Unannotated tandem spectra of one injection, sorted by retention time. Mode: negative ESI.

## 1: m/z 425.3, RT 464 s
[
• 425.3; 1000
]

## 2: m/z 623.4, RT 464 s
[
• 443.4; 1000
• 444.4; 548
• 119.0; 536
• 179.1; 375
• 126.9; 156
]

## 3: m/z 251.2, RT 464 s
[
• 251.2; 1000
]

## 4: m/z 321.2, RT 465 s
[
• 321.2; 1000
• 321.2; 32
• 253.2; 23
]

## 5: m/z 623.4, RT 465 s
[
• 443.4; 1000
• 444.4; 470
• 179.1; 361
• 119.0; 319
• 126.9; 274
• 423.7; 211
• 113.0; 172
• 621.4; 161
]

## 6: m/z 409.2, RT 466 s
[
• 255.2; 1000
• 409.2; 401
• 390.3; 223
• 153.0; 199
• 256.2; 168
• 325.2; 158
]

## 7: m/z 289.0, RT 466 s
[
• 126.9; 1000
• 289.0; 220
• 156.7; 95
]

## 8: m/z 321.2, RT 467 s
[
• 321.2; 1000
]

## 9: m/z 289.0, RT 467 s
[
• 126.9; 1000
• 289.0; 109
]

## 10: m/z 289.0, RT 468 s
[
• 126.9; 1000
• 289.0; 285
]

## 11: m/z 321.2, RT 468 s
[
• 321.2; 1000
]

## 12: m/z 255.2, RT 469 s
[
• 255.2; 1000
]

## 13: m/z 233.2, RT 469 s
[
• 233.2; 1000
]

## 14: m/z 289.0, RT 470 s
[
• 126.9; 1000
• 289.0; 226
]

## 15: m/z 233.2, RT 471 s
[
• 233.2; 1000
• 123.6; 26
• 233.2; 18
]

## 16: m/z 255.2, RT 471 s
[
• 255.2; 1000
]

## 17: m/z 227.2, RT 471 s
[
• 227.2; 1000
]

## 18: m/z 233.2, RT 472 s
[
• 233.2; 1000
• 217.1; 29
]

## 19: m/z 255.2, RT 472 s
[
• 255.2; 1000
]

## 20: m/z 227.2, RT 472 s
[
• 227.2; 1000
• 123.0; 808
]

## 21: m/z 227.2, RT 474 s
[
• 227.2; 1000
• 126.9; 415
]

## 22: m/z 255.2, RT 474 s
[
• 255.2; 1000
]

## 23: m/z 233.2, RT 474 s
[
• 233.2; 1000
• 179.4; 40
]

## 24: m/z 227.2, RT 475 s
[
• 227.2; 1000
• 188.9; 58
]

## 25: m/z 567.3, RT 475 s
[
• 126.9; 1000
• 376.2; 959
]

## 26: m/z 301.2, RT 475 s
[
• 301.2; 1000
• 255.2; 760
• 256.2; 458
• 236.1; 406
• 223.1; 396
]

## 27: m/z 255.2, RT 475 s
[
• 255.2; 1000
]

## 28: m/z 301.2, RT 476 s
[
• 301.2; 1000
• 300.2; 876
]

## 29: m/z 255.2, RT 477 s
[
• 255.2; 1000
]

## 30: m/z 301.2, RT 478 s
[
• 301.2; 1000
• 300.2; 500
]

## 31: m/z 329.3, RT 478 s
[
• 329.3; 1000
• 313.3; 138
]

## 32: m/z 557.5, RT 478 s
[
• 227.2; 1000
• 228.2; 94
• 126.9; 87
]

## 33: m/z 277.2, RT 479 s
[
• 277.2; 1000
• 277.2; 283
• 275.2; 223
]

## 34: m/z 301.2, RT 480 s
[
• 301.2; 1000
• 257.2; 116
]

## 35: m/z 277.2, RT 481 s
[
• 277.2; 1000
]

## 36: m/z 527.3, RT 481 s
[
• 299.2; 1000
]

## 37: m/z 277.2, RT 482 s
[
• 277.2; 1000
• 277.2; 186
]

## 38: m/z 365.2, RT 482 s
[
• 365.2; 1000
• 305.2; 286
• 365.2; 163
• 219.1; 161
• 271.5; 102
• 289.2; 81
]

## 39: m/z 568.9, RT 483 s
[
• 252.8; 1000
• 250.8; 452
• 227.2; 132
• 539.2; 126
]

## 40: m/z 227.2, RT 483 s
[
• 227.2; 1000
• 209.2; 34
• 210.2; 23
• 118.9; 16
]

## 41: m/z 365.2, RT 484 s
[
• 365.2; 1000
• 305.2; 620
• 365.2; 172
• 306.2; 135
]

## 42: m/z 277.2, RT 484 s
[
• 277.2; 1000
]

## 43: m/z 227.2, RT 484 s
[
• 227.2; 1000
• 209.2; 40
• 211.3; 31
• 171.8; 29
• 195.7; 23
]

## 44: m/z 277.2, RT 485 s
[
• 277.2; 1000
]

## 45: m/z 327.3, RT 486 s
[
• 327.3; 1000
• 327.3; 210
]

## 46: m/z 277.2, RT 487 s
[
• 277.2; 1000
• 260.2; 282
]

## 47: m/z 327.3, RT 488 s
[
• 327.3; 1000
]

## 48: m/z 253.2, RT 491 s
[
• 253.2; 1000
]

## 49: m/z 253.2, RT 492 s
[
• 253.2; 1000
]

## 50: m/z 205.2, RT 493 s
[
• 205.2; 1000
]

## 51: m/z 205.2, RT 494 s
[
• 205.2; 1000
• 189.1; 22
]

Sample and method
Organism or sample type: Asparagopsis taxiformis
MS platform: Bruker timsTOF
Study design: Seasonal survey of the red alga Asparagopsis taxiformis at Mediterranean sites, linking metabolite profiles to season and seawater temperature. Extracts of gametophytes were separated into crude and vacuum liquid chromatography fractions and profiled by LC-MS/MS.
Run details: material: gametophyte thalli; time: Winter; sampling year: 2021; site: Shikmona
Dataset: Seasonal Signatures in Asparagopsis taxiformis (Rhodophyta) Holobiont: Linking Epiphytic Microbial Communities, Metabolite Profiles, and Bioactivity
